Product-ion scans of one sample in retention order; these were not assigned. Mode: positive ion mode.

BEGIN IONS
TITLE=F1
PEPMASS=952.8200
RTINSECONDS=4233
576.6378 7
577.6459 8
578.6307 9
579.6547 4
602.6314 7
603.6320 15
604.6389 33
605.6455 18
627.6602 4
629.6729 6
630.6622 9
631.6765 7
650.7484 9
651.6660 14
652.6494 28
653.6627 23
654.6759 10
655.6656 7
678.6558 12
679.6600 8
917.0018 5
917.9338 7
934.9484 68
935.9075 100
END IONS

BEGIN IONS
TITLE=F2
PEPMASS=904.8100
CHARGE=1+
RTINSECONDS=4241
573.7510 8
578.7547 5
579.7526 5
601.7189 9
602.6945 29
603.7080 67
604.7128 95
605.7256 73
606.7140 38
607.7474 22
621.6919 5
623.6877 18
625.6737 13
630.7028 5
647.6711 14
648.7391 9
869.9839 10
886.4811 4
887.2489 16
888.0254 100
END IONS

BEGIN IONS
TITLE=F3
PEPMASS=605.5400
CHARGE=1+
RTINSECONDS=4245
135.0413 12
149.0916 12
151.1087 7
163.1987 8
245.3004 6
246.2691 7
247.2590 25
248.2634 20
249.2719 6
263.2625 14
264.2832 16
265.2810 100
266.2690 82
267.2582 20
268.2741 6
319.3170 15
320.3416 19
321.3405 22
322.3377 21
323.3517 5
339.3572 12
340.3485 17
341.3484 9
342.3884 7
512.6068 7
530.6555 34
531.6728 10
548.7122 12
END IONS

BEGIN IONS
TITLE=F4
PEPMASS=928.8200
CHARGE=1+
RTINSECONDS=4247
578.7352 6
579.7065 8
580.7004 6
600.6833 4
601.6951 8
602.7089 16
603.7154 15
604.6946 24
605.6833 8
627.7625 21
628.7241 55
629.6857 26
630.6727 18
631.6702 7
892.8974 11
893.9042 8
910.9769 100
911.8476 70
END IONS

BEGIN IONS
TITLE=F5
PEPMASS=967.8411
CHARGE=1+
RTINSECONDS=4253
563.6758 71
575.6800 21
577.6813 49
589.7034 93
590.5797 9
591.6544 17
603.6573 26
604.7108 8
617.7463 8
618.6611 13
619.7472 11
640.7379 7
643.6741 9
652.7334 12
653.6621 11
665.9784 6
666.7610 7
667.6906 14
668.5806 7
683.5510 6
685.7031 8
693.6161 8
907.9471 34
932.0406 11
933.1145 8
949.2589 17
949.9788 100
950.9878 50
END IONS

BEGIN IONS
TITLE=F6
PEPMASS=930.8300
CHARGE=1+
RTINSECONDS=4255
351.3021 24
578.6754 12
579.6872 26
580.6843 21
581.7486 8
599.6229 9
601.6843 82
602.6766 35
605.7117 7
606.7574 7
628.6981 10
629.7417 22
630.7373 19
631.7148 11
645.6299 78
646.6395 44
647.6789 7
651.7540 7
655.7352 10
656.7584 15
657.7111 7
673.6955 100
674.7037 52
675.7477 6
896.0956 7
912.3367 6
913.0311 52
914.0071 93
END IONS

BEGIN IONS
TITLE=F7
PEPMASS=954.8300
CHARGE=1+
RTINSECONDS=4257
602.8958 5
603.8401 15
604.7620 31
605.7444 10
606.7349 9
607.7202 15
608.7008 11
652.9331 4
653.9214 22
654.7439 42
655.6561 16
656.6923 6
680.7143 6
918.9393 8
936.9827 100
937.7918 44
END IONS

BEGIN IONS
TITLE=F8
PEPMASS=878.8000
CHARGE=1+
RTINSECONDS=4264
577.8039 38
578.7390 100
579.6453 53
603.7840 20
604.7454 53
605.6766 33
860.9241 9
861.9378 14
END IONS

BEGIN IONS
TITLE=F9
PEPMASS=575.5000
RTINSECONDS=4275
121.0137 11
123.0191 8
135.0086 25
137.0254 8
147.0414 5
149.0876 18
151.1156 8
161.1548 6
163.1622 14
165.0682 9
175.1206 7
177.1114 10
219.1756 18
237.2073 80
239.1956 18
245.2188 16
247.2305 26
263.2072 45
265.2092 100
293.3298 12
311.2657 18
313.3069 30
319.3019 65
321.3074 14
339.3236 34
483.6782 7
501.5667 33
519.6889 8
END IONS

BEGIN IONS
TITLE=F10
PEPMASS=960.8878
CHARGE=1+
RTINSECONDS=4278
309.2387 10
341.3735 7
506.5001 11
549.5861 13
550.6729 12
551.6491 7
552.6183 25
577.6331 74
578.7420 100
579.5023 9
580.8014 20
603.7165 24
606.0211 11
606.7933 8
629.5972 10
661.7475 38
675.7380 10
676.7560 8
677.7483 26
679.7094 7
687.7592 42
705.5969 7
758.9910 8
879.9713 9
900.6727 25
926.0707 9
943.3651 35
944.0793 63
END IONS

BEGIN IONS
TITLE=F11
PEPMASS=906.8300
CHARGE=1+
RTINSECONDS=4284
579.6641 7
580.7162 5
601.5803 6
602.6079 20
603.6512 48
604.6743 77
605.6865 100
606.6793 91
607.6855 71
608.6852 35
609.6589 18
623.6619 15
625.6459 19
627.7208 6
631.6966 7
632.7751 7
633.7440 5
871.9515 8
888.9150 28
889.9528 60
END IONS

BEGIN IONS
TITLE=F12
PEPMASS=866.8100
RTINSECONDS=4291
90.0039 5
95.0855 15
140.1372 6
162.9908 5
184.0734 57
213.1786 6
216.7993 6
231.1579 6
236.1312 5
240.2437 7
263.8450 6
393.0276 6
420.9395 6
460.7052 5
560.6360 7
564.5074 25
565.5162 37
566.5219 52
567.5258 54
577.5194 13
578.5250 56
579.5267 71
581.5398 7
590.4823 6
591.5385 16
592.5378 82
593.5414 100
607.5542 9
END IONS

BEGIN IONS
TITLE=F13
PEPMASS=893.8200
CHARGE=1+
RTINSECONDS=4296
289.2370 31
535.5842 13
553.5720 48
555.6082 27
563.6390 12
571.5947 26
573.7338 16
578.6387 16
579.6246 22
580.6539 16
581.6353 19
590.6609 13
591.6413 32
592.6329 75
593.6382 100
594.6471 69
599.6606 12
604.6306 23
605.6455 45
606.6532 42
607.6614 23
608.6764 13
611.6647 11
618.6521 14
619.6568 26
620.6678 18
875.9258 17
876.8812 33
END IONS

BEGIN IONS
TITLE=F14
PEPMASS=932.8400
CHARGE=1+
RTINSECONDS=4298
579.7202 8
580.7064 11
581.6668 11
582.6589 9
601.6450 6
606.7656 10
607.7197 17
608.7158 19
609.7111 8
627.6979 9
628.7136 9
629.7429 22
630.7219 26
631.7419 26
632.7248 15
633.7982 9
647.7849 5
649.6934 21
651.6929 8
657.7557 8
658.7404 16
659.7635 9
675.7230 6
677.7142 10
898.0704 12
915.0513 32
916.0204 100
END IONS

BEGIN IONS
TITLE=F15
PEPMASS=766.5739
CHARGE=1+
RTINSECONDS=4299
184.0131 100
526.4572 11
625.6698 45
END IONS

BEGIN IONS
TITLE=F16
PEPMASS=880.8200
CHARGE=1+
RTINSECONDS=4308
577.8524 37
578.8029 92
579.7174 76
580.6541 65
581.6012 37
605.8085 33
606.7458 100
607.6373 53
862.8969 7
863.9470 8
END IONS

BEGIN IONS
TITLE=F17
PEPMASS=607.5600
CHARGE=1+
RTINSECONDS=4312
135.0856 12
136.0766 5
137.0928 9
149.1066 10
150.0995 4
151.1131 11
153.1319 4
163.1365 6
165.1421 8
166.1803 4
247.2746 27
248.2710 25
249.2833 13
250.2782 8
265.2976 100
266.2835 98
267.2862 52
268.2864 34
294.3389 5
321.3774 15
322.3695 18
323.3724 6
324.3904 5
341.3798 16
342.3774 19
532.6746 22
533.6799 4
550.7219 5
END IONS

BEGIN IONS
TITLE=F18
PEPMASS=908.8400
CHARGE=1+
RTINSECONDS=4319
603.7318 5
604.7482 15
605.7326 49
606.7276 80
607.7417 100
608.7483 94
609.7472 53
625.7036 19
627.7165 24
633.7385 5
634.7506 5
635.7628 5
891.3354 7
892.0630 23
END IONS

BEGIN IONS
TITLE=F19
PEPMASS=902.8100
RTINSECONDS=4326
577.7111 4
601.8680 24
603.1116 8
603.7546 100
605.6912 17
629.7453 7
885.9725 24
END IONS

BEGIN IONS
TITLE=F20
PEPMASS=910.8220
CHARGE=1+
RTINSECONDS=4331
268.3088 5
565.6976 10
603.7029 5
625.6926 100
626.6764 28
627.6861 39
628.6738 14
629.7150 12
630.7190 5
653.6936 18
893.9889 7
END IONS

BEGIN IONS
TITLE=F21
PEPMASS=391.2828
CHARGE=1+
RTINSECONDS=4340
113.0518 25
149.0086 100
167.0064 24
261.1158 14
279.1802 85
373.4145 4
END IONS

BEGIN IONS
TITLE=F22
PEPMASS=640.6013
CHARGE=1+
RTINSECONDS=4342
195.2038 5
216.2078 5
283.2529 16
287.2364 7
309.7473 10
311.1219 8
329.3532 8
351.4148 5
354.3863 8
367.3904 7
368.1394 5
369.3225 100
371.3060 6
436.3164 5
449.5358 6
458.4688 7
462.3583 6
473.4477 6
500.8156 5
552.5290 6
564.7980 9
580.5471 8
582.4899 14
594.5974 12
597.5734 7
605.9261 8
622.6483 58
623.6426 74
END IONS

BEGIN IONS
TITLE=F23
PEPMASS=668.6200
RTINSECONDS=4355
203.0905 10
252.2068 10
258.2228 12
282.1097 10
292.2363 12
311.3480 48
328.3213 11
369.3963 98
397.3084 14
519.6961 10
524.7368 9
547.9999 11
549.5349 33
550.4284 14
568.5563 10
574.5650 10
575.5361 10
577.5753 10
592.7441 10
600.4008 12
608.4808 15
610.6212 57
622.7123 16
627.7520 13
633.5569 15
634.8076 12
650.6373 100
651.7072 65
END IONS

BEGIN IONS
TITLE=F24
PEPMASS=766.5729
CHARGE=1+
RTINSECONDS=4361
184.0164 100
526.4065 11
625.6080 54
END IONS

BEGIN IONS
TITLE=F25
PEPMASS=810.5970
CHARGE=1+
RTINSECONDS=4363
184.0087 100
537.6125 8
750.7227 13
751.6967 13
752.7349 7
END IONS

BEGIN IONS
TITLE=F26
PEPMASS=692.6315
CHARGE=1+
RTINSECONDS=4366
369.3988 100
551.6854 9
674.6836 16
675.6996 23
END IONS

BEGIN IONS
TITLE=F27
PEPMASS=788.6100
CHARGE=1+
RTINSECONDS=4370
183.9944 100
184.9781 9
729.6080 11
END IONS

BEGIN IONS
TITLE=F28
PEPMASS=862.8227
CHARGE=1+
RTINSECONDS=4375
549.6429 5
561.6614 8
563.6852 100
565.7311 16
575.7496 23
577.7045 80
578.7264 4
579.7960 9
580.7275 4
589.6852 78
591.6968 18
603.7023 16
605.7758 7
606.7066 5
845.0319 5
845.9725 22
END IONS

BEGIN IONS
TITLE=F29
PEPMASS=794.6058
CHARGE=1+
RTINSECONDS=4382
183.9888 73
495.6734 4
521.6638 23
523.5895 15
526.5025 7
549.6044 14
653.6752 100
END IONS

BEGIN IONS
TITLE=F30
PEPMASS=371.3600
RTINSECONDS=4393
135.0758 30
147.1176 26
148.1130 25
149.1079 24
161.1129 30
162.1305 31
163.1401 23
189.1779 25
190.1632 26
203.1954 24
204.2015 36
215.1913 25
216.2032 42
230.2134 40
233.2673 22
234.2431 34
243.2396 45
244.2437 100
245.2499 34
248.2744 22
258.2552 58
259.2762 40
260.3026 61
261.3165 27
273.3196 22
288.3473 56
289.3508 22
314.3761 24
END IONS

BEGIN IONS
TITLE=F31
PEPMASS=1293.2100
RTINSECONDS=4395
414.8248 7
487.3510 7
626.9877 10
701.1907 7
760.8807 8
841.7947 14
919.8514 9
1011.7423 10
1042.1631 10
1067.1566 7
1081.2159 7
1112.1365 9
1149.6598 7
1162.1268 7
1190.8844 10
1217.3473 28
1229.6842 14
1230.2987 14
1233.3992 8
1249.3359 7
1250.0474 10
1251.4805 7
1257.3844 13
1258.4178 10
1274.8190 28
1275.5183 100
1276.8022 12
1291.7023 18
END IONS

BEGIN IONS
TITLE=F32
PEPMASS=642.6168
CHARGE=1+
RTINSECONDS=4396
184.0313 6
219.2117 7
339.2564 8
369.3232 66
374.2376 6
384.2746 7
398.3592 6
433.4425 6
468.7295 7
495.6608 18
523.6165 7
532.8099 9
534.4496 9
558.7842 12
561.6034 8
565.6202 27
566.5238 10
578.9994 14
582.2164 14
584.4180 12
599.1177 10
600.6201 18
601.6401 13
606.4957 9
607.6600 16
610.4986 15
624.7703 100
625.6400 76
END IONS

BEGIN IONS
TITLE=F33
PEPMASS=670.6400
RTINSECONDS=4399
303.3341 16
325.3174 8
353.2073 10
366.4506 8
370.4449 15
383.4366 6
387.4458 8
397.4823 6
411.3886 7
425.4401 13
453.6536 10
484.5836 7
500.9867 12
523.6473 20
527.6724 7
532.5920 6
537.6586 8
551.9031 14
565.6839 7
582.8149 12
583.6660 7
610.5152 16
613.4615 9
614.5953 8
628.6265 9
634.6255 12
652.7422 100
653.6232 52
END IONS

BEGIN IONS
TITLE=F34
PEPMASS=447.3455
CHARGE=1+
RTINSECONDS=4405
85.0600 24
99.0713 22
141.0746 82
148.9705 9
289.1600 100
307.2354 39
END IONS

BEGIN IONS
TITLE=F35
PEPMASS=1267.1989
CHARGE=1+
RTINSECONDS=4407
477.1696 11
506.6083 5
551.6067 6
577.5171 6
686.1805 16
700.0940 7
919.5399 7
1013.9526 9
1015.0577 8
1019.1350 7
1031.0891 10
1039.9407 14
1065.9207 19
1120.2361 9
1138.6132 6
1140.1147 6
1148.0126 12
1154.2941 8
1165.1926 8
1202.8892 16
1206.5420 5
1207.3698 5
1208.3456 22
1232.3510 13
1233.3734 7
1240.2097 5
1250.2266 100
1252.1628 9
END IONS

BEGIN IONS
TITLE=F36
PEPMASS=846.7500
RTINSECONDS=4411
547.6046 41
549.6233 45
573.6266 60
575.6569 100
577.7544 5
601.6494 15
811.9357 6
829.8943 47
END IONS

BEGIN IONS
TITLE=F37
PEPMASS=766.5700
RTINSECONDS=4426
184.0089 100
526.4482 11
625.6180 59
707.6499 7
END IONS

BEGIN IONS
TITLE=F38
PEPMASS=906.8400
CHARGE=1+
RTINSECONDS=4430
577.7020 6
603.6747 5
604.7130 14
605.6889 100
606.6775 20
607.6873 52
625.6802 5
633.7344 7
889.9704 8
END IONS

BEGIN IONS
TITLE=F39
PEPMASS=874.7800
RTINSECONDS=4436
573.6482 5
575.6731 100
577.6638 58
601.6514 84
603.6790 30
839.8760 7
857.8730 47
END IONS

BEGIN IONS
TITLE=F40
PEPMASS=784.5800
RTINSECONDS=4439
184.0027 100
184.9865 5
724.7117 17
725.6531 10
END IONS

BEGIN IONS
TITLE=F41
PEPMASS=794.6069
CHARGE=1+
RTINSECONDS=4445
183.9853 67
521.5566 13
523.5767 9
526.4360 7
549.6010 11
652.7653 6
653.6923 100
END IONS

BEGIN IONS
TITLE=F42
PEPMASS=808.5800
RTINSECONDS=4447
183.9855 68
535.6266 9
537.6130 10
549.6372 7
563.6343 5
625.6301 18
748.5729 13
749.6199 100
750.5831 12
END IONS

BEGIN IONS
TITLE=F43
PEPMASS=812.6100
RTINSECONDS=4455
184.0338 100
185.0345 9
752.5753 13
753.7425 14
END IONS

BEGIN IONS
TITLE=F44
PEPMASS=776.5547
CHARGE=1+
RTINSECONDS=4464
184.0357 7
385.3436 29
390.3354 12
392.3677 100
635.6783 7
733.7586 6
758.6956 18
END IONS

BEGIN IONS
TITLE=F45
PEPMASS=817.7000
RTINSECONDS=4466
184.0286 100
184.9850 26
186.0324 7
676.7217 9
757.7332 9
758.6733 47
774.6974 7
799.8455 32
END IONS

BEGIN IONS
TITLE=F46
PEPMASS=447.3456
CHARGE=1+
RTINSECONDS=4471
85.0743 24
99.0408 19
141.0266 82
148.9412 9
289.1244 100
307.2198 34
END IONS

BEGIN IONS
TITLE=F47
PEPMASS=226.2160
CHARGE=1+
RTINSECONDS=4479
94.1158 7
133.0837 5
136.1487 5
141.1699 22
151.1861 5
153.1840 4
155.1066 6
162.9753 6
166.1705 89
168.1657 6
184.1710 12
208.2234 100
209.2074 30
END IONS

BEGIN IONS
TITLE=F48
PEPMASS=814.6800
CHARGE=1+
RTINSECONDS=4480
184.0113 100
184.9939 16
673.7806 21
755.6743 21
756.7098 5
771.6948 19
772.7963 4
796.0316 4
796.8870 22
END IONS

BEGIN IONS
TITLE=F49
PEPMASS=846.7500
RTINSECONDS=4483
547.5734 42
549.6432 47
573.6185 61
575.6597 100
577.6550 6
601.6591 13
811.9579 7
829.2446 4
829.9073 40
END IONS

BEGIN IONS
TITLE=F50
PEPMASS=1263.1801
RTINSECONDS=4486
491.9125 4
681.9839 5
817.9253 5
850.1198 4
886.0132 5
954.0924 5
1090.3412 7
1136.4563 4
1164.4500 4
1245.7507 11
1246.4158 100
END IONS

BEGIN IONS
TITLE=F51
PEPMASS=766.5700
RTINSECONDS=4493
184.0008 100
526.5247 13
625.6406 82
707.6563 14
723.6074 6
END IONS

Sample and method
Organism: Papio anubis
Mass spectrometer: LTQ Orbitrap Velos (Thermo Scientific)
Preparation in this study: Lipid extraction from fetal left ventricle tissue; nanoACQUITY UPLC HSS T3 reverse-phase column, positive ESI, LTQ Orbitrap Velos, m/z 200-2000.
This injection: material: fetal cardiac tissue
Title: MetaboLights MTBLS426 - GNPS Sexual dimorphism in the fetal cardiac response to maternal nutrient restriction.
